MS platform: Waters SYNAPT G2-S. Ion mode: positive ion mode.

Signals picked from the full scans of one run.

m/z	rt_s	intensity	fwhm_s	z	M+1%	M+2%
241.155	118	6.4e2	5	-	-	-
302.150	119	6.1e3	7	-	-	-
179.107	119	3.4e3	4	-	-	-
302.196	119	2.8e3	7	-	-	-
136.076	119	1.6e3	7	-	-	-
211.108	119	1.2e3	9	-	-	-
161.096	119	9.9e2	38	-	-	-
527.129	119	9.5e2	6	-	-	-
355.134	119	5.0e2	9	-	-	-
133.101	120	2.6e3	4	-	-	-
177.102	120	1.6e3	8	-	-	-
156.066	120	1.2e3	6	-	-	-
105.070	120	1.2e3	21	-	-	-
308.159	120	9.0e2	5	-	-	-
258.170	120	7.6e2	10	-	-	-
303.154	121	5.1e3	3	-	-	-
722.660	121	4.8e3	3	-	-	-
112.076	121	3.0e3	7	-	-	-
107.085	121	2.7e3	5	-	-	-
325.138	121	2.1e3	3	-	-	-
369.115	121	1.7e3	4	-	-	-
342.191	121	1.6e3	6	-	-	-
245.121	121	1.1e3	7	-	-	-
280.118	121	1.0e3	10	-	-	-
195.077	121	9.1e2	4	-	-	-
205.122	121	8.5e2	32	-	-	-
1003.412	121	6.2e2	4	-	-	-
309.132	121	5.9e2	4	-	-	-
216.139	121	4.7e2	7	-	-	-
169.085	121	4.5e2	18	-	-	-
847.610	122	5.1e3	3	-	-	-
848.212	122	3.3e3	4	-	-	-
706.676	122	2.7e3	3	-	-	-
236.090	122	2.7e3	9	-	-	-
283.115	122	2.6e3	3	-	-	-
207.100	122	2.4e3	5	-	-	-
847.409	122	2.0e3	4	-	-	-
706.510	122	1.8e3	3	-	-	-
139.112	122	1.4e3	7	-	-	-
360.192	122	1.1e3	6	-	-	-
206.081	122	1.0e3	6	-	-	-
707.175	122	9.8e2	5	-	-	-
201.126	122	7.7e2	9	-	-	-
284.147	122	6.5e2	31	-	-	-
847.812	123	4.5e3	4	-	-	-
255.133	123	4.0e3	3	-	-	-
953.001	123	3.7e3	3	2	89	-
848.010	123	3.6e3	4	-	-	-
357.151	123	2.6e3	4	-	-	-
192.102	123	2.4e3	5	-	-	-
873.619	123	1.7e3	4	-	-	-
1059.512	123	1.5e3	4	-	-	-
873.416	123	1.4e3	6	-	-	-
1059.265	123	1.2e3	4	2	119	-
266.101	123	1.0e3	8	-	-	-
874.018	123	9.3e2	4	-	-	-
653.132	123	9.0e2	4	-	-	-
706.340	123	8.8e2	4	-	-	-
296.147	123	8.1e2	4	-	-	-
211.096	123	7.8e2	7	-	-	-
213.124	123	5.9e2	8	-	-	-
264.121	124	7.5e3	5	-	-	-
210.110	124	6.8e3	3	-	-	-
375.097	124	4.3e3	3	-	-	-
137.096	124	3.6e3	4	-	-	-
118.065	124	3.3e3	5	-	-	-
144.044	124	3.2e3	6	-	-	-
165.091	124	2.7e3	6	-	-	-
252.121	124	2.6e3	4	-	-	-
267.120	124	2.3e3	10	-	-	-
477.252	124	2.3e3	4	-	-	-
268.117	124	2.2e3	7	-	-	-
196.133	124	2.2e3	3	-	-	-
193.086	124	2.1e3	5	-	-	-
125.096	124	1.9e3	4	-	-	-
224.128	124	1.8e3	4	-	-	-
687.560	124	1.8e3	3	-	-	-
135.081	124	1.2e3	6	-	-	-
269.136	124	9.2e2	18	-	-	-
250.108	124	8.4e2	17	-	-	-
262.108	124	7.2e2	14	-	-	-
246.114	124	7.1e2	14	-	-	-
280.164	125	3.9e3	3	-	-	-
241.104	125	3.4e3	8	-	-	-
128.050	125	2.8e3	4	-	-	-
123.044	125	2.1e3	4	-	-	-
263.090	125	1.7e3	5	-	-	-
239.090	125	1.4e3	6	-	-	-
410.105	125	1.0e3	5	-	-	-
244.117	125	8.3e2	7	-	-	-
276.086	125	6.0e2	13	-	-	-
265.154	126	6.3e3	4	-	-	-
194.081	126	6.3e3	4	-	-	-
209.117	126	6.0e3	4	-	-	-
149.096	126	5.6e3	4	-	-	-
253.154	126	5.6e3	4	-	-	-
274.107	126	4.6e3	6	-	-	-
182.117	126	4.3e3	3	-	-	-
167.106	126	3.6e3	6	-	-	-
120.081	126	3.4e3	4	-	-	-
191.106	126	3.3e3	5	-	-	-
329.153	126	3.2e3	3	-	-	-
249.110	126	3.2e3	4	-	-	-
353.083	126	2.4e3	8	-	-	-
232.028	126	2.1e3	4	-	-	-
227.127	126	2.0e3	4	-	-	-
148.076	126	1.4e3	3	-	-	-
200.129	126	1.2e3	4	-	-	-
194.118	126	8.7e2	10	-	-	-
315.141	126	8.2e2	5	-	-	-
244.154	126	5.2e2	20	-	-	-
247.132	126	4.7e2	25	-	-	-
177.127	126	4.1e2	12	-	-	-
331.136	127	5.9e3	4	-	-	-
238.144	127	5.8e3	3	-	-	-
156.066	127	5.1e3	5	-	-	-
163.112	127	4.8e3	4	-	-	-
150.091	127	4.0e3	3	-	-	-
343.136	127	3.9e3	3	-	-	-
162.091	127	2.7e3	5	-	-	-
121.101	127	2.4e3	9	-	-	-
197.117	127	2.1e3	4	-	-	-
222.111	127	1.6e3	5	-	-	-
135.117	127	1.6e3	5	-	-	-
122.060	127	1.4e3	3	-	-	-
209.154	127	1.3e3	16	-	-	-
127.039	127	5.8e2	9	-	-	-
347.164	127	5.3e2	10	-	-	-
263.140	127	5.0e2	16	-	-	-
332.206	128	3.7e3	4	-	-	-
225.160	128	2.8e3	8	-	-	-
234.149	128	2.3e3	5	-	-	-
233.120	128	1.9e3	5	-	-	-
425.178	128	1.7e3	6	-	-	-
168.102	128	1.4e3	3	-	-	-
311.143	128	7.4e2	8	-	-	-
267.156	128	6.9e2	15	-	-	-
189.091	128	6.8e2	18	-	-	-
380.181	128	5.8e2	6	-	-	-
169.122	128	5.2e2	25	-	-	-
355.137	128	4.9e2	11	-	-	-
143.085	128	4.2e2	15	-	-	-
761.672	129	6.0e3	5	3	113	-
202.097	129	5.2e3	5	-	-	-
211.144	129	3.9e3	4	-	-	-
592.296	129	3.3e3	20	1	47	-
171.101	129	2.5e3	7	-	-	-
423.198	129	2.3e3	5	-	-	-
144.081	129	1.9e3	6	-	-	-
279.170	129	1.7e3	11	-	-	-
213.112	129	1.3e3	16	-	-	-
174.055	129	1.3e3	9	-	-	-
309.129	129	1.2e3	9	-	-	-
139.075	129	1.1e3	12	-	-	-
341.119	129	6.8e2	9	-	-	-
144.102	129	4.6e2	18	-	-	-
231.103	129	4.6e2	9	-	-	-
123.117	131	6.7e3	4	-	-	-
184.097	131	6.4e3	6	-	-	-
347.134	131	3.3e3	6	-	-	-
627.544	131	2.6e3	5	-	-	-
147.117	131	1.8e3	8	-	-	-
502.636	131	1.4e3	4	-	-	-
147.081	131	1.3e3	12	-	-	-
836.388	131	1.2e3	5	3	186	-
276.126	131	7.2e2	5	-	-	-
329.122	131	7.0e2	11	-	-	-
143.107	131	6.9e2	10	-	-	-
159.116	131	5.5e2	12	-	-	-
196.095	132	7.9e3	3	-	-	-
239.139	132	6.1e3	3	-	-	-
192.102	132	4.9e3	3	-	-	-
387.125	132	2.4e3	6	-	-	-
123.080	132	1.9e3	8	-	-	-
245.095	132	7.9e2	4	-	-	-
273.130	132	5.2e2	8	-	-	-
113.964	132	5.1e2	24	-	-	-
401.181	132	4.3e2	10	-	-	-
252.121	133	7.5e3	4	-	-	-
198.112	133	6.8e3	5	1	11	-
194.190	133	5.3e3	3	-	-	-
256.154	133	4.5e3	4	-	-	-
279.134	133	3.8e3	3	-	-	-
794.874	133	3.1e3	4	-	-	-
794.624	133	2.5e3	4	-	-	-
1059.499	133	2.1e3	4	-	-	-
165.091	133	1.8e3	9	-	-	-
141.091	133	1.7e3	4	-	-	-
222.131	133	1.1e3	4	-	-	-
265.105	133	1.1e3	8	-	-	-
211.096	133	1.0e3	4	-	-	-
328.211	133	9.6e2	4	-	-	-
253.142	133	7.0e2	21	-	-	-
175.076	133	5.9e2	12	-	-	-
421.147	133	5.8e2	8	-	-	-
218.128	133	4.6e2	6	-	-	-
440.188	134	5.8e3	6	1	23	-
193.086	134	3.5e3	7	-	-	-
207.100	134	3.1e3	5	-	-	-
156.066	134	2.9e3	6	-	-	-
345.151	134	2.2e3	3	-	-	-
193.123	134	2.2e3	4	-	-	-
251.126	134	1.6e3	4	-	-	-
857.211	134	6.4e2	7	-	-	-
365.117	134	6.2e2	5	-	-	-
133.065	134	4.5e2	12	-	-	-
552.782	135	4.3e3	4	-	-	-
552.531	135	3.4e3	5	2	58	-
297.167	135	2.7e3	5	-	-	-
250.144	135	2.4e3	3	-	-	-
223.094	135	2.3e3	5	-	-	-
373.147	135	2.2e3	5	-	-	-
152.107	135	1.9e3	7	-	-	-
307.116	135	1.6e3	4	-	-	-
160.076	135	1.5e3	5	-	-	-
544.964	135	9.0e2	4	3	90	-
254.139	135	8.5e2	5	-	-	-
857.612	135	6.8e2	6	-	-	-
221.154	135	6.2e2	27	-	-	-
857.410	135	5.7e2	7	-	-	-
281.136	135	5.5e2	11	-	-	-
311.182	135	5.4e2	20	-	-	-
816.943	135	5.1e2	4	-	-	-
109.065	136	7.8e3	4	-	-	-
325.119	136	2.2e3	4	-	-	-
463.254	136	2.1e3	16	1	29	-
153.090	136	1.7e3	4	-	-	-
148.040	136	1.3e3	4	-	-	-
338.086	136	4.5e2	11	-	-	-
252.159	136	4.4e2	6	-	-	-
159.080	136	4.3e2	19	-	-	-
308.149	136	3.9e2	14	-	-	-
267.080	137	4.0e3	4	-	-	-
306.131	137	3.2e3	4	-	-	-
224.037	137	3.1e3	4	-	-	-
351.137	137	2.9e3	4	1	14	-
301.121	137	1.5e3	4	-	-	-
328.121	137	8.8e2	4	-	-	-
335.107	137	8.4e2	5	-	-	-
173.116	137	6.9e2	4	-	-	-
309.167	137	6.2e2	6	-	-	-
265.155	137	6.1e2	25	-	-	-
316.122	137	6.1e2	9	-	-	-
283.164	137	3.8e2	7	-	-	-
373.127	137	3.8e2	8	-	-	-
239.125	138	6.1e3	4	-	-	-
121.028	138	6.0e3	3	-	-	-
269.172	138	3.1e3	5	1	22	-
187.086	138	3.1e3	3	-	-	-
181.122	138	2.7e3	4	-	-	-
249.110	138	1.6e3	7	-	-	-
159.091	138	1.2e3	5	-	-	-
211.170	138	5.6e2	5	-	-	-
753.600	138	4.6e2	4	-	-	-
162.022	138	4.1e2	6	-	-	-
139.074	139	3.5e3	5	-	-	-
126.066	139	2.3e3	4	-	-	-
167.071	139	1.0e3	7	-	-	-
337.161	139	6.7e2	13	-	-	-
372.145	139	6.4e2	4	-	-	-
471.067	140	3.5e3	3	-	-	-
155.107	140	1.8e3	4	-	-	-
242.139	140	1.3e3	6	-	-	-
229.087	140	9.8e2	5	-	-	-
285.130	140	8.5e2	11	-	-	-
225.149	140	8.1e2	15	-	-	-
682.420	140	7.1e2	5	-	-	-
387.102	140	6.9e2	4	-	-	-
321.167	140	4.5e2	6	-	-	-
163.039	141	3.5e3	4	-	-	-
123.044	141	3.3e3	3	-	-	-
326.196	141	3.1e3	6	-	-	-
211.130	141	2.6e3	5	-	-	-
262.016	141	1.9e3	3	-	-	-
255.121	141	1.8e3	8	-	-	-
121.065	141	1.5e3	6	-	-	-
205.097	141	1.4e3	4	-	-	-
188.071	141	1.4e3	4	-	-	-
369.151	141	1.2e3	8	-	-	-
237.110	141	1.1e3	4	-	-	-
349.121	141	1.1e3	5	-	-	-
785.863	141	9.9e2	5	-	-	-
188.107	141	9.3e2	5	-	-	-
107.049	141	8.3e2	4	-	-	-
785.613	141	8.0e2	4	2	144	-
350.123	141	7.0e2	7	-	-	-
350.163	141	5.9e2	7	-	-	-
219.102	141	5.2e2	10	-	-	-
195.100	142	4.9e3	6	1	9	-
146.060	142	2.8e3	8	-	-	-
299.128	142	1.5e3	5	-	-	-
275.100	142	1.4e3	4	-	-	-
293.148	142	1.3e3	9	-	-	-
162.055	142	1.1e3	5	-	-	-
239.090	142	9.6e2	8	-	-	-
125.060	142	8.9e2	5	-	-	-
325.162	142	7.9e2	5	-	-	-
223.132	142	6.6e2	26	-	-	-
221.116	142	5.0e2	16	-	-	-
179.125	142	4.5e2	7	-	-	-
281.099	142	4.5e2	5	-	-	-
371.130	144	5.1e3	7	1	21	-
331.138	144	2.9e3	6	-	-	-
240.160	144	1.9e3	6	-	-	-
153.091	144	1.8e3	6	-	-	-
196.094	144	1.7e3	3	-	-	-
242.175	144	1.1e3	5	-	-	-
113.986	144	6.8e2	10	-	-	-
144.081	144	5.7e2	10	-	-	-
424.161	144	5.6e2	6	-	-	-
256.073	144	4.9e2	12	-	-	-
375.143	144	4.1e2	5	-	-	-
177.055	144	3.9e2	11	-	-	-
151.112	145	7.9e3	5	-	-	-
170.081	145	7.1e3	5	-	-	-
123.117	145	6.3e3	5	-	-	-
208.133	145	5.8e3	5	-	-	-
158.081	145	4.8e3	5	-	-	-
111.080	145	4.3e3	5	-	-	-
327.178	145	2.7e3	4	-	-	-
124.076	145	2.6e3	7	-	-	-
297.167	145	2.2e3	5	-	-	-
107.086	145	2.2e3	11	-	-	-
112.076	145	2.1e3	5	-	-	-
133.101	145	2.1e3	8	-	-	-
442.172	145	1.8e3	5	-	-	-
174.091	145	1.8e3	7	-	-	-
425.177	145	1.6e3	7	-	-	-
177.091	145	1.3e3	6	-	-	-
412.142	145	1.2e3	9	-	-	-
299.090	145	1.2e3	3	-	-	-
284.092	145	1.1e3	5	-	-	-
288.117	145	8.9e2	7	-	-	-
283.114	145	7.1e2	9	-	-	-
116.070	145	6.9e2	7	-	-	-
190.123	146	6.9e3	7	1	20	-
175.149	146	2.2e3	5	-	-	-
103.055	146	1.9e3	7	-	-	-
135.043	146	1.5e3	5	-	-	-
359.167	146	1.5e3	5	-	-	-
258.115	146	1.5e3	8	-	-	-
348.183	146	1.4e3	5	-	-	-
567.257	146	1.3e3	4	-	-	-
427.194	146	1.1e3	8	-	-	-
328.177	146	8.7e2	12	-	-	-
428.192	146	8.5e2	5	-	-	-
401.179	146	8.4e2	9	-	-	-
199.133	146	8.1e2	5	-	-	-
249.148	146	7.9e2	11	-	-	-
193.159	146	7.1e2	30	-	-	-
177.127	146	6.6e2	5	-	-	-
224.128	147	5.7e3	4	1	20	-
149.096	147	3.8e3	8	-	-	-
301.071	147	3.4e3	5	-	-	-
235.108	147	3.0e3	8	-	-	-
280.096	147	1.2e3	7	-	-	-
309.181	147	5.8e2	5	-	-	-
328.172	147	4.2e2	7	-	-	-
585.307	147	4.0e2	6	-	-	-
367.138	147	3.8e2	12	-	-	-
127.112	148	7.4e3	5	-	-	-
182.129	148	5.7e3	5	-	-	-
816.590	148	4.8e3	5	-	-	-
816.791	148	4.8e3	5	-	-	-
1020.488	148	4.0e3	6	1	15	-
1020.237	148	3.6e3	5	2	71	-
816.992	148	2.6e3	5	-	-	-
280.115	148	2.4e3	9	1	23	-
1020.989	148	2.2e3	5	-	-	-
165.091	148	2.2e3	5	-	-	-
167.106	148	2.2e3	5	-	-	-
440.189	148	2.0e3	6	-	-	-
817.190	148	2.0e3	5	-	-	-
426.176	148	1.8e3	5	-	-	-
211.064	148	1.7e3	5	-	-	-
209.117	148	1.4e3	8	-	-	-
1019.986	148	1.3e3	6	-	-	-
163.112	148	1.3e3	6	-	-	-
183.102	148	1.2e3	7	-	-	-
255.065	148	1.1e3	6	-	-	-
201.113	148	9.8e2	3	-	-	-
238.145	148	9.7e2	5	-	-	-
169.085	148	5.7e2	10	-	-	-
279.159	148	4.0e2	5	-	-	-
241.104	149	7.4e3	4	-	-	-
385.146	149	6.5e3	4	1	17	-
475.184	149	3.8e3	7	-	-	-
816.392	149	3.3e3	7	1	22	-
327.142	149	1.2e3	4	-	-	-
330.227	149	1.1e3	7	-	-	-
355.170	149	8.7e2	9	-	-	-
169.122	149	8.3e2	4	-	-	-
309.132	149	8.2e2	15	-	-	-
317.101	149	5.8e2	4	-	-	-
257.107	149	5.3e2	5	-	-	-
369.152	150	2.2e3	4	-	-	-
178.086	150	1.9e3	11	-	-	-
304.121	150	1.7e3	6	-	-	-
322.132	150	1.6e3	5	-	-	-
263.088	150	7.7e2	7	-	-	-
